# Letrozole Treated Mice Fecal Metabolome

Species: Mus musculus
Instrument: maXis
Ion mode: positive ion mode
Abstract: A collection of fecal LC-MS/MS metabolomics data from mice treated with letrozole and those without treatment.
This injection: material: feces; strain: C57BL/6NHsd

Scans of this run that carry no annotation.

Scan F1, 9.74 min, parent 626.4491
m/z, intensity
175.1301, 100
117.0879, 93
233.1734, 42
157.1197, 38
177.1057, 24
623.4059, 22
563.3654, 21
621.4156, 19
115.0679, 18
389.2481, 17
337.1030, 16
447.2956, 16
325.1753, 15
549.3650, 15
505.3245, 14
391.2491, 14
351.2307, 14
593.3879, 14

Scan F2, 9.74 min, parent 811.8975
m/z, intensity
175.1308, 100
157.1192, 56
233.1708, 55
291.2160, 47
117.0861, 39
176.1328, 27
407.2975, 26
115.0705, 24
273.1882, 23
87.0385, 22
186.1206, 19
192.1551, 18
133.0825, 18
447.2940, 17
483.3517, 17
621.4143, 16
101.0925, 16
205.1367, 15

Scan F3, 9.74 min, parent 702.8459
m/z, intensity
117.0864, 100
175.1311, 98
365.1337, 81
157.1198, 65
233.1720, 60
337.1028, 45
115.0709, 41
291.2133, 31
133.0805, 29
239.1463, 28
283.1715, 20
99.0765, 19
147.0975, 18
177.1075, 18
215.1567, 17
637.4178, 17
681.4468, 16
463.2804, 16

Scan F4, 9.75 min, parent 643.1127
m/z, intensity
175.1288, 100
117.0867, 72
233.1707, 45
291.2160, 29
115.0710, 28
337.0981, 26
621.4165, 25
157.1155, 23
176.1326, 23
641.4854, 20
389.2458, 20
609.3830, 19
215.1572, 18
486.8310, 18
149.0580, 17
490.3044, 17
563.3740, 17
273.1916, 16

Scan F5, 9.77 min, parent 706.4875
m/z, intensity
365.1344, 100
366.1375, 15
175.1300, 14
117.0867, 11
233.1723, 9
157.1187, 9
337.1074, 8
291.2110, 5
115.0704, 5
133.0819, 5
215.1587, 4
176.1346, 4
706.4855, 3
477.2967, 3
604.4202, 3
551.3420, 3
643.4125, 3
563.3781, 3

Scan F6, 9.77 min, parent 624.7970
m/z, intensity
175.1300, 100
117.0874, 65
157.1198, 63
233.1727, 62
505.3316, 39
447.2882, 32
565.3475, 26
253.1655, 26
133.0808, 25
291.2137, 25
115.0713, 24
351.2331, 23
506.3375, 18
177.1083, 18
331.1859, 18
387.2278, 17
215.1597, 17
371.2354, 16

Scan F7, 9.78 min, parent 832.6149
m/z, intensity
175.1304, 100
233.1748, 57
117.0866, 53
291.2167, 39
832.6155, 37
273.1971, 24
99.0745, 22
242.1841, 18
264.1784, 17
549.3607, 16
309.2281, 14
505.3530, 14
215.1629, 14
357.7871, 14
159.1355, 13
157.1225, 12
496.3364, 12
544.3986, 12

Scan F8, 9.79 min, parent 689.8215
m/z, intensity
175.1307, 100
233.1708, 68
117.0842, 58
157.1181, 46
115.0699, 42
291.2123, 40
563.3820, 28
407.3011, 23
349.2603, 20
101.0919, 19
337.0990, 18
191.1252, 17
465.3420, 17
363.1930, 16
177.1125, 16
151.0934, 15
485.3263, 15
235.1485, 15

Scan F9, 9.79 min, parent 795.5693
m/z, intensity
175.1301, 100
117.0868, 95
233.1706, 92
115.0725, 39
157.1205, 34
177.1082, 30
349.2538, 24
215.1622, 24
291.2117, 24
159.1300, 24
133.0831, 22
234.1742, 20
409.2722, 19
176.1341, 18
191.1247, 18
337.0964, 17
221.1389, 15
795.5783, 15

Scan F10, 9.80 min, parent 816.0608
m/z, intensity
816.0634, 100
505.3298, 45
813.5854, 44
117.0868, 38
813.0788, 36
175.1297, 32
679.4566, 31
291.2181, 31
389.2478, 28
302.2090, 27
273.1839, 27
621.4218, 26
447.2946, 25
814.0834, 25
157.1174, 25
233.1693, 24
737.5008, 23
563.3746, 21

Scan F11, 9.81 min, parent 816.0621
m/z, intensity
816.0634, 100
117.0877, 63
813.5784, 53
447.2880, 52
233.1688, 51
186.1205, 43
505.3323, 40
679.4644, 39
389.2531, 38
175.1304, 36
621.4178, 34
215.1432, 32
813.0740, 32
737.5088, 24
157.1193, 22
563.3832, 19
795.5365, 18
244.1619, 18

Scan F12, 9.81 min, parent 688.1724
m/z, intensity
175.1305, 100
233.1714, 67
117.0870, 61
133.0842, 35
137.1034, 32
157.1181, 27
291.2149, 25
337.1051, 23
177.1104, 22
115.0707, 21
521.3373, 18
215.1622, 17
676.4733, 17
186.1237, 15
349.2542, 15
621.4296, 15
563.3602, 14
421.2372, 13

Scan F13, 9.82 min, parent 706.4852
m/z, intensity
365.1334, 100
366.1366, 28
175.1298, 13
117.0868, 12
233.1721, 8
159.1379, 6
115.0728, 6
291.2146, 5
157.1196, 5
337.1034, 4
186.1182, 4
99.0749, 4
621.4178, 4
447.2928, 4
625.3760, 4
133.0814, 4
108.0812, 3
563.3735, 3

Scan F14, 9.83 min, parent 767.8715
m/z, intensity
175.1300, 100
117.0893, 88
157.1161, 40
233.1718, 39
133.0856, 31
87.0359, 26
337.1053, 24
234.1720, 24
249.1631, 20
186.1216, 19
429.2748, 19
381.2375, 18
283.1501, 16
115.0702, 16
568.3848, 16
755.5084, 15
177.1357, 15
681.4351, 14

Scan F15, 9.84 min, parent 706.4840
m/z, intensity
365.1345, 100
366.1380, 17
175.1317, 11
117.0864, 10
115.0708, 9
505.3334, 6
99.0749, 5
157.1195, 5
233.1710, 5
621.4176, 4
337.1008, 4
371.2239, 4
679.4549, 3
186.1240, 3
451.2561, 3
367.1352, 3
327.1953, 3
389.2531, 3

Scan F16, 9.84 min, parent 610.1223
m/z, intensity
279.2309, 100
175.1286, 60
117.0848, 51
157.1190, 50
261.2205, 43
311.2587, 31
233.1704, 30
447.2932, 29
505.3293, 28
338.1087, 24
291.2157, 24
293.2447, 24
563.3764, 23
191.1217, 22
243.2108, 22
389.2533, 22
390.2523, 21
608.4162, 20

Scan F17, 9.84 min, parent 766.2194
m/z, intensity
175.1311, 100
115.0711, 60
117.0862, 59
133.0815, 36
99.0760, 34
337.1035, 33
157.1180, 30
349.2539, 28
291.2168, 26
233.1736, 19
739.4718, 18
221.1326, 18
631.4897, 17
176.1345, 16
177.1109, 16
449.2741, 15
215.1560, 14
443.2817, 14

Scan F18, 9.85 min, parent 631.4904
m/z, intensity
333.2384, 100
321.2390, 45
631.4895, 28
334.2427, 22
337.1013, 12
629.4195, 12
322.2404, 9
335.2473, 8
505.3307, 5
333.1910, 5
389.2551, 4
333.2937, 3
629.7560, 3
233.1815, 3
87.0222, 3
575.3307, 3
380.2443, 3
245.2307, 3

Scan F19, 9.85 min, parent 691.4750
m/z, intensity
233.1742, 100
175.1292, 65
117.0868, 63
157.1192, 51
291.2133, 32
283.1708, 27
447.2831, 25
327.1976, 24
639.3959, 23
115.0703, 20
349.2555, 19
186.1241, 19
563.3813, 19
435.2587, 17
677.4507, 17
389.2449, 17
159.1329, 16
350.2608, 16

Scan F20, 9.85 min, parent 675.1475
m/z, intensity
365.1344, 100
337.1036, 52
117.0865, 13
175.1296, 11
233.1739, 9
115.0720, 5
157.1190, 5
579.3801, 4
163.0729, 3
565.3590, 3
108.0840, 3
449.2737, 3
249.1638, 3
176.1332, 3
673.4423, 3
263.1844, 3
291.2123, 3
366.1374, 3

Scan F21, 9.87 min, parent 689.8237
m/z, intensity
175.1293, 100
233.1721, 70
117.0883, 69
157.1199, 59
115.0714, 49
505.3244, 29
349.2549, 23
186.1187, 22
621.4169, 20
291.2156, 20
447.2916, 20
133.0820, 19
523.3044, 19
679.4641, 19
367.2283, 18
465.2602, 18
581.3457, 16
297.1978, 15

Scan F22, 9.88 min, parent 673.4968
m/z, intensity
233.1725, 100
175.1299, 100
117.0863, 86
291.2149, 37
337.1072, 31
133.0820, 31
283.1728, 28
115.0722, 24
157.1184, 24
99.0777, 23
505.3381, 23
215.1602, 22
176.1264, 21
147.0980, 20
235.1554, 19
177.1076, 18
648.4523, 18
226.9472, 18

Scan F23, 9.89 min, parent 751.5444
m/z, intensity
117.0862, 100
115.0705, 73
233.1731, 59
175.1301, 57
157.1220, 48
291.2115, 25
421.2484, 22
101.0954, 21
133.0792, 19
311.1922, 17
234.1722, 17
569.3318, 17
683.4202, 16
206.1306, 16
740.4659, 16
327.1952, 16
465.3436, 15
178.1139, 15

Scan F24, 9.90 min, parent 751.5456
m/z, intensity
233.1719, 100
175.1285, 81
117.0857, 51
133.0831, 47
157.1186, 44
99.0763, 36
115.0692, 30
291.2150, 26
186.1201, 22
177.1077, 21
667.4307, 18
231.1549, 18
166.1249, 18
284.1785, 18
283.1745, 17
215.1623, 17
709.4539, 16
349.2603, 16

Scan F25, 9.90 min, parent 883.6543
m/z, intensity
883.6489, 100
157.1185, 98
175.1300, 81
117.0875, 79
233.1696, 79
115.0714, 45
270.7022, 44
291.2089, 42
407.2995, 37
337.1061, 32
762.5522, 31
389.2495, 30
234.1744, 27
147.0998, 25
360.2602, 25
255.1466, 24
491.3142, 24
219.1535, 23

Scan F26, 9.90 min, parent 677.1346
m/z, intensity
365.1353, 100
337.1034, 50
366.1382, 14
175.1308, 9
117.0874, 5
338.1096, 5
233.1737, 3
563.3737, 2
235.1560, 2
621.4213, 2
305.1573, 2
389.2540, 2
447.2932, 2
133.0820, 2
363.1997, 2
653.4089, 2
665.4497, 1
177.1093, 1

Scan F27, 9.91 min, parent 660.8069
m/z, intensity
233.1728, 100
175.1321, 78
157.1192, 70
117.0881, 61
291.2161, 45
491.3233, 38
637.4101, 32
651.4207, 31
87.0394, 30
389.2518, 29
337.1088, 28
505.3376, 26
115.0716, 25
176.1370, 24
234.1778, 21
283.1663, 20
447.2858, 20
507.3140, 19

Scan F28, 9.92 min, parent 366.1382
m/z, intensity
366.1375, 100
164.9217, 60
105.0328, 39
254.1493, 35
186.8866, 27
245.1116, 23
203.1349, 22

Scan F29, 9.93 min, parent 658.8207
m/z, intensity
117.0859, 100
175.1313, 91
233.1719, 41
133.0833, 33
195.1456, 23
173.1159, 22
291.2146, 21
447.2873, 20
115.0729, 19
177.1120, 19
157.1248, 18
651.4423, 17
317.2119, 14
491.3129, 13
656.5003, 12
435.2513, 12
594.3940, 12
337.1012, 12

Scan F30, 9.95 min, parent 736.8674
m/z, intensity
117.0882, 100
572.5219, 85
233.1708, 81
175.1282, 66
291.2130, 63
157.1181, 52
554.5138, 50
573.5298, 35
115.0711, 29
349.2597, 25
676.4866, 22
239.1508, 22
405.2399, 21
283.1725, 21
479.2782, 20
325.2234, 20
133.0823, 19
158.1214, 19
